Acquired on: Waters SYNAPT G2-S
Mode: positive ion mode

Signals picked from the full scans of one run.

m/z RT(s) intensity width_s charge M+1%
238.933 26 1.8e2 20 - -
156.077 38 1.7e3 15 - -
104.107 46 2.8e3 13 - -
142.948 51 1.7e3 13 - -
184.979 54 2.9e3 12 - -
166.085 54 2.1e3 28 - -
141.041 54 1.6e3 12 - -
135.003 59 1.7e3 12 - -
131.930 59 1.5e3 15 - -
146.027 59 1.5e3 20 - -
132.987 59 1.4e3 20 - -
432.010 59 1.1e3 23 - -
154.968 59 1.1e3 20 - -
133.929 59 7.8e2 15 - -
174.995 59 5.9e2 41 - -
187.127 59 4.3e2 48 - -
453.990 59 4.2e2 15 - -
270.927 59 3.7e2 25 - -
110.975 63 2.6e3 33 - -
173.012 63 2.2e3 17 - -
335.976 63 2.1e3 17 - -
205.987 63 1.9e3 25 - -
223.938 63 1.8e3 20 - -
193.930 63 1.7e3 23 - -
263.956 63 1.7e3 17 - -
199.961 63 1.3e3 28 - -
233.982 63 1.3e3 17 - -
153.911 63 1.1e3 35 - -
155.950 63 1.0e3 28 - -
245.982 63 9.6e2 15 - -
115.957 63 9.3e2 17 - -
161.961 63 9.2e2 20 - -
299.933 63 9.0e2 20 - -
278.571 63 8.4e2 17 - -
245.945 63 7.8e2 15 - -
247.055 63 6.8e2 17 - -
381.085 63 6.2e2 41 - -
179.948 63 5.5e2 28 - -
227.936 63 4.9e2 15 - -
175.919 63 4.6e2 40 - -
